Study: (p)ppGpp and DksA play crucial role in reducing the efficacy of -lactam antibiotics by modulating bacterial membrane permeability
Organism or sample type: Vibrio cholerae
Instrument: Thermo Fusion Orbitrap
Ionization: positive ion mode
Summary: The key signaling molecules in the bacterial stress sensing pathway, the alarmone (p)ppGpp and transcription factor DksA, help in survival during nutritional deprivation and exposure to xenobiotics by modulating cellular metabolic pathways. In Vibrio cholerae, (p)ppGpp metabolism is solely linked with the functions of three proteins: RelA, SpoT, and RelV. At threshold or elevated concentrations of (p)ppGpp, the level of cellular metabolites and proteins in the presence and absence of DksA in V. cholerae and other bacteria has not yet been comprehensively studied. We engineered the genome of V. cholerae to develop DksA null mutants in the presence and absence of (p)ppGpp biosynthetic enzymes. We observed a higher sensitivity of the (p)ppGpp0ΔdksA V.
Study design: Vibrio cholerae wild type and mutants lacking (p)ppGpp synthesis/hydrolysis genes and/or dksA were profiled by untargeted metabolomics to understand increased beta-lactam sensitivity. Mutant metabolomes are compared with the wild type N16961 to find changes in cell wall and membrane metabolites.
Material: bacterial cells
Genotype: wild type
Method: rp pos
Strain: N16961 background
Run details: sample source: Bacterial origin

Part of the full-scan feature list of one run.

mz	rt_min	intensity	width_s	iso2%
141.091	4.34	2.3e4	19	-
208.133	4.34	2.0e4	18	-
363.140	4.34	1.3e4	7	-
237.184	4.34	7.9e3	39	-
175.096	4.34	7.0e3	18	-
619.660	4.37	5.0e4	9	-
616.651	4.37	4.0e4	9	-
625.139	4.37	3.3e4	7	-
635.628	4.37	2.7e4	11	-
126.055	4.37	1.4e4	345	-
357.250	4.37	1.1e4	12	-
186.076	4.40	4.3e4	7	-
138.055	4.40	1.9e4	11	-
120.981	4.40	1.7e4	12	-
98.060	4.40	6.8e3	12	-
215.139	4.43	5.2e4	16	-
192.138	4.43	1.0e4	19	-
148.060	4.43	9.8e3	12	-
201.112	4.43	8.2e3	32	-
673.163	4.46	1.7e4	9	-
344.145	4.46	1.2e4	11	-
150.058	4.46	5.9e3	14	-
100.076	4.49	2.4e4	62	-
199.133	4.49	1.3e4	389	-
144.066	4.52	5.1e4	51	-
212.053	4.52	4.6e4	18	-
127.050	4.52	2.2e4	7	-
190.071	4.52	1.9e4	30	-
305.269	4.52	7.9e3	44	-
241.180	4.52	7.6e3	25	-
181.987	4.55	4.7e4	262	-
161.981	4.55	2.5e4	262	-
221.190	4.55	1.7e4	521	-
164.136	4.55	9.4e3	39	-
252.189	4.55	7.0e3	32	-
193.120	4.55	6.5e3	25	-
81.053	4.55	6.1e3	14	-
110.060	4.55	5.9e3	14	-
181.085	4.55	5.4e3	18	-
403.230	4.58	3.7e4	9	-
332.182	4.58	3.3e4	5	-
376.172	4.58	1.2e4	12	-
111.055	4.58	9.1e3	51	-
88.969	4.58	9.0e3	28	-
163.075	4.58	8.5e3	14	-
208.178	4.58	8.3e3	37	-
165.091	4.61	2.4e4	14	-
183.101	4.61	1.3e4	7	-
318.202	4.64	3.6e4	7	-
299.126	4.64	7.4e3	60	-
123.003	4.64	6.1e3	9	-
403.128	4.67	5.1e4	265	-
362.192	4.67	4.9e4	7	-
260.161	4.67	2.3e4	5	-
343.198	4.67	1.1e4	7	-
189.112	4.67	7.8e3	16	-
392.288	4.67	6.5e3	11	-
255.196	4.70	7.3e3	30	-
241.954	4.73	1.2e4	214	-
356.070	4.73	7.5e3	55	-
241.205	4.73	6.7e3	27	-
318.144	4.73	6.3e3	11	-
332.182	4.79	2.7e4	7	-
349.198	4.79	2.4e4	7	-
174.128	4.79	8.6e3	34	-
142.086	4.79	8.0e3	50	-
394.347	4.79	6.4e3	7	-
256.160	4.79	6.1e3	27	-
88.039	4.82	8.1e3	48	-
590.704	4.82	7.8e3	9	-
122.068	4.82	6.6e3	14	-
474.118	4.85	5.0e4	7	-
271.033	4.85	3.9e4	20	-
400.146	4.85	2.7e4	7	-
317.029	4.85	1.1e4	18	-
137.060	4.85	9.9e3	50	-
225.185	4.85	8.9e3	128	-
348.682	4.88	3.6e4	5	-
222.149	4.88	8.6e3	13	-
173.117	4.91	2.6e4	439	-
286.176	4.91	2.4e4	9	-
304.187	4.91	1.9e4	9	-
278.135	4.91	1.7e4	30	-
275.124	4.91	1.6e4	13	-
165.127	4.91	1.2e4	103	-
155.070	4.91	1.2e4	317	-
297.106	4.91	1.2e4	11	-
175.097	4.91	6.6e3	44	-
346.198	4.94	2.8e4	7	-
123.044	4.94	2.4e4	11	-
398.131	4.94	2.1e4	13	-
348.159	4.94	1.7e4	239	-
165.139	4.94	7.3e3	25	-
333.185	4.97	2.5e4	320	-
165.091	4.97	2.3e4	28	-
290.135	4.97	1.2e4	9	-
267.059	4.97	9.6e3	16	-
104.071	4.97	6.9e3	25	-
115.087	4.97	6.7e3	21	-
197.117	4.97	6.3e3	21	-
175.036	4.97	6.2e3	11	-
189.123	5.00	3.7e4	5	-
273.108	5.00	1.7e4	12	-
295.090	5.00	1.3e4	11	-
129.055	5.00	1.2e4	50	-
280.994	5.00	8.7e3	67	-
123.003	5.00	7.8e3	30	-
128.115	5.00	7.1e3	43	-
208.003	5.00	6.7e3	14	-
318.166	5.02	3.7e4	9	-
247.129	5.02	3.3e4	7	-
143.082	5.05	8.0e3	53	-
143.997	5.05	7.8e3	21	-
172.141	5.05	6.6e3	16	-
300.192	5.08	2.1e4	9	-
185.042	5.08	1.2e4	28	-
239.149	5.08	8.2e3	18	-
393.298	5.08	6.5e3	11	-
151.975	5.11	9.4e3	71	-
174.128	5.11	6.9e3	21	-
183.102	5.14	1.4e4	43	-
344.182	5.14	1.0e4	7	-
479.143	5.14	6.4e3	37	-
206.067	5.14	5.5e3	35	-
243.196	5.17	9.3e3	52	-
218.220	5.17	8.2e3	48	-
392.288	5.17	7.2e3	35	-
111.055	5.20	8.0e3	23	-
315.155	5.23	1.4e4	12	-
468.102	5.23	8.3e3	16	-
88.969	5.23	7.4e3	14	-
226.097	5.23	6.3e3	30	-
258.170	5.26	2.3e4	7	-
281.248	5.29	9.8e3	165	-
223.133	5.29	8.7e3	18	-
348.177	5.32	2.0e4	5	-
169.047	5.32	1.7e4	11	-
345.043	5.32	1.4e4	21	-
241.180	5.32	8.2e3	21	-
203.107	5.32	6.4e3	16	-
227.237	5.32	6.1e3	21	-
107.967	5.32	5.0e3	11	-
300.192	5.35	2.9e4	7	-
339.239	5.35	2.5e4	11	-
153.052	5.35	1.7e4	14	-
340.088	5.35	1.1e4	19	-
398.131	5.38	1.8e4	19	-
129.054	5.38	1.3e4	11	-
185.081	5.38	1.1e4	44	-
249.185	5.38	7.9e3	19	-
265.216	5.38	7.5e3	9	-
133.966	5.38	7.0e3	14	-
224.067	5.38	6.9e3	7	-
125.133	5.38	6.8e3	46	-
186.157	5.38	5.6e3	25	-
141.091	5.41	2.5e4	19	-
332.218	5.41	2.3e4	12	-
237.221	5.41	1.7e4	521	-
111.044	5.41	1.7e4	393	-
455.407	5.41	1.0e4	184	-
85.029	5.41	6.3e3	14	-
165.164	5.41	6.0e3	19	-
318.144	5.41	5.7e3	14	-
175.036	5.41	5.5e3	14	-
148.976	5.44	5.0e4	225	-
255.196	5.44	9.0e3	46	-
146.974	5.44	6.2e3	21	-
549.078	5.47	2.3e4	7	-
218.183	5.47	8.8e3	128	-
305.252	5.47	6.5e3	16	-
728.227	5.50	3.7e4	7	-
165.091	5.50	2.3e4	34	-
585.375	5.50	1.6e4	7	-
256.175	5.53	4.6e4	7	-
294.145	5.53	4.2e4	7	-
318.166	5.53	2.3e4	7	-
223.096	5.53	8.5e3	71	-
183.101	5.56	1.3e4	18	-
110.060	5.56	6.0e3	19	-
185.081	5.59	1.7e4	11	-
195.099	5.59	7.2e3	60	-
249.185	5.59	7.0e3	23	-
161.970	5.59	6.8e3	18	-
327.008	5.59	6.6e3	53	-
330.202	5.61	3.1e4	11	-
113.060	5.61	3.0e4	465	-
256.093	5.61	2.4e4	12	-
231.043	5.64	3.2e4	11	-
139.018	5.64	2.8e4	414	-
222.149	5.64	9.7e3	9	-
278.075	5.64	9.1e3	12	-
208.178	5.64	8.2e3	32	-
208.003	5.64	6.5e3	12	-
163.075	5.64	5.9e3	9	-
376.172	5.67	1.8e4	9	-
173.029	5.67	1.8e4	193	-
127.979	5.67	9.3e3	177	-
393.298	5.67	9.0e3	35	-
280.097	5.67	8.2e3	32	-
104.071	5.67	8.2e3	30	-
332.182	5.67	7.9e3	11	-
237.185	5.67	7.9e3	78	-
143.997	5.67	7.7e3	9	-
194.147	5.67	7.4e3	21	-
181.086	5.67	5.9e3	16	-
111.055	5.67	5.6e3	16	-
198.985	5.70	3.5e4	296	-
196.004	5.70	3.1e4	19	-
171.063	5.70	2.2e4	30	-
141.091	5.70	2.2e4	9	-
390.187	5.70	1.6e4	7	-
149.081	5.70	1.2e4	19	-
183.101	5.70	1.1e4	19	-
203.107	5.70	8.2e3	34	-
139.050	5.70	8.1e3	51	-
113.019	5.70	5.7e3	18	-
203.164	5.73	1.8e4	495	-
238.079	5.73	1.1e4	221	-
100.039	5.73	8.5e3	99	-
81.053	5.73	8.2e3	71	-
181.084	5.73	6.8e3	69	-
197.117	5.73	6.5e3	14	-
257.211	5.73	6.5e3	21	-
243.232	5.73	5.9e3	21	-
150.006	5.76	9.8e3	241	-
375.095	5.76	6.8e3	12	-
103.039	5.76	6.7e3	21	-
224.067	5.76	6.2e3	14	-
231.120	5.79	1.8e4	9	-
252.637	5.82	5.4e4	5	-
343.198	5.82	3.1e4	7	-
229.068	5.82	1.7e4	9	-
434.780	5.82	1.2e4	9	-
300.192	5.85	5.3e4	9	-
193.122	5.85	7.7e3	25	-
314.208	5.88	2.8e4	7	-
143.082	5.88	9.1e3	136	-
316.133	5.88	7.5e3	64	-
318.144	5.88	6.5e3	30	-
165.164	5.88	6.0e3	27	-
394.197	5.91	1.7e4	7	-
468.102	5.91	7.1e3	50	-
165.139	5.91	6.5e3	23	-
218.220	5.91	6.4e3	25	-
130.159	5.94	2.3e4	21	-
201.149	5.94	2.1e4	394	-
115.087	5.94	5.9e3	18	-
180.102	5.97	2.3e4	11	-
138.055	5.97	2.0e4	35	-
213.149	5.97	1.1e4	205	-
129.066	5.97	8.2e3	124	-
211.206	5.97	7.7e3	104	-
81.017	5.97	7.5e3	11	-
173.154	5.97	7.0e3	58	-
141.091	6.00	2.4e4	23	-
168.008	6.00	1.4e4	225	-
152.017	6.00	1.2e4	391	-
208.066	6.00	1.2e4	16	-
113.035	6.00	9.4e3	44	-
88.969	6.00	8.5e3	113	-
142.086	6.00	7.1e3	32	-
103.039	6.00	6.2e3	11	-
165.091	6.03	1.9e4	19	-
280.097	6.03	6.6e3	9	-
134.063	6.03	6.1e3	18	-
225.148	6.03	5.9e3	12	-
131.107	6.03	5.1e3	14	-
449.207	6.06	4.6e4	5	-
348.071	6.06	2.3e4	5	-
439.102	6.06	1.8e4	9	-
206.067	6.06	8.0e3	44	-
88.039	6.06	7.1e3	19	-
171.065	6.06	6.5e3	16	-
316.223	6.09	4.9e4	7	-
129.055	6.09	1.0e4	18	-
280.994	6.09	9.3e3	111	-
211.133	6.09	9.2e3	73	-
161.970	6.09	9.0e3	30	-
226.159	6.09	8.1e3	18	-
217.143	6.09	7.3e3	14	-
100.084	6.09	5.9e3	12	-
479.143	6.12	8.7e3	80	-
243.232	6.12	6.8e3	18	-
306.243	6.12	6.4e3	28	-
226.097	6.12	6.2e3	30	-
125.071	6.12	6.2e3	25	-
125.133	6.12	5.4e3	11	-
261.145	6.17	2.6e4	7	-
175.036	6.17	7.0e3	14	-
203.016	6.20	1.2e4	166	-
129.054	6.20	1.1e4	18	-
249.185	6.20	7.0e3	51	-
167.068	6.20	6.9e3	44	-
141.091	6.23	2.5e4	39	-
165.091	6.23	1.8e4	21	-
183.102	6.23	1.3e4	48	-
393.083	6.23	9.4e3	382	-
285.279	6.23	7.9e3	41	-
225.147	6.23	7.5e3	101	-
197.117	6.23	6.7e3	23	-
373.038	6.26	5.3e4	7	-
368.082	6.26	3.0e4	9	-
215.089	6.26	2.5e4	9	-
156.146	6.26	9.8e3	170	-
259.190	6.26	8.8e3	205	-
392.288	6.26	6.9e3	35	-
237.079	6.29	5.0e4	299	-
242.220	6.29	8.4e3	57	-
194.147	6.29	7.7e3	46	-
188.092	6.29	5.5e3	14	-
153.034	6.32	4.3e4	285	-
171.174	6.32	8.3e3	19	-
169.047	6.32	8.1e3	28	-
208.178	6.32	7.7e3	41	-
237.185	6.32	7.7e3	16	-
179.107	6.32	7.7e3	14	-
191.143	6.32	6.9e3	11	-
173.961	6.32	6.5e3	58	-
252.189	6.32	6.4e3	32	-
140.940	6.32	5.7e3	12	-
121.008	6.35	4.8e4	373	-
160.097	6.35	1.2e4	260	-
131.950	6.35	9.2e3	73	-
175.096	6.35	6.7e3	57	-
137.030	6.35	6.6e3	35	-
239.149	6.35	6.4e3	18	-
85.029	6.35	6.4e3	32	-
135.023	6.38	1.6e4	205	-
429.234	6.38	1.2e4	7	-
158.126	6.38	6.1e3	25	-
253.165	6.41	3.5e4	7	-
275.147	6.41	3.3e4	7	-
100.039	6.41	7.5e3	35	-
70.981	6.41	6.3e3	14	-
365.708	6.44	3.8e4	5	-
349.222	6.44	2.1e4	7	-
164.980	6.44	1.4e4	214	-
288.225	6.44	1.3e4	299	-
129.055	6.44	1.1e4	11	-
193.121	6.44	9.3e3	94	-
329.005	6.47	5.8e3	12	-
340.703	6.50	9.5e3	7	-
273.094	6.53	3.1e4	7	-
169.086	6.53	2.8e4	28	-
191.068	6.53	1.1e4	21	-
479.094	6.59	3.4e4	7	-
521.136	6.59	8.5e3	111	-
253.253	6.59	8.5e3	76	-
129.054	6.62	1.0e4	9	-
259.227	6.62	9.3e3	57	-
302.144	6.62	7.1e3	23	-
159.113	6.62	7.0e3	39	-
117.074	6.62	6.9e3	60	-
521.817	6.65	5.2e4	7	-
288.192	6.65	2.1e4	5	-
165.091	6.65	1.7e4	18	-
161.096	6.65	8.4e3	149	-
108.081	6.65	8.3e3	124	-
234.946	6.65	7.8e3	92	-
142.086	6.65	6.7e3	41	-
334.176	6.68	3.2e4	7	-
165.052	6.68	1.2e4	28	-
128.115	6.68	8.2e3	9	-
172.097	6.68	5.8e3	18	-
327.008	6.71	8.2e3	14	-
175.036	6.71	6.8e3	34	-
473.224	6.74	2.8e4	9	-
185.078	6.74	2.0e4	12	-
116.107	6.74	1.3e4	258	-
163.096	6.74	1.1e4	14	-
95.060	6.74	8.4e3	51	-
226.159	6.74	7.6e3	57	-
141.055	6.74	7.0e3	16	-
137.030	6.74	6.5e3	14	-
251.201	6.74	6.4e3	18	-
267.232	6.74	6.2e3	28	-
143.070	6.76	3.3e4	42	-
211.133	6.76	9.0e3	55	-
175.096	6.76	6.7e3	21	-
149.997	6.79	2.5e4	262	-
173.079	6.79	9.8e3	195	-
307.112	6.79	9.5e3	198	-
129.054	6.79	9.3e3	16	-
177.164	6.82	1.9e4	521	-
171.101	6.82	1.8e4	85	-
191.143	6.82	9.2e3	19	-
104.071	6.82	9.2e3	131	-
392.218	6.85	4.9e4	7	-
125.060	6.88	3.2e4	85	-
136.105	6.88	5.8e3	9	-
141.091	6.91	2.6e4	16	-
346.197	6.91	2.3e4	12	-
173.081	6.91	1.5e4	42	-
167.068	6.91	1.5e4	53	-
218.183	6.91	7.8e3	64	-
105.040	6.91	7.8e3	32	-
216.129	6.91	6.0e3	25	-
205.086	6.94	2.2e4	405	-
144.102	6.94	8.4e3	57	-
305.252	6.94	7.5e3	64	-
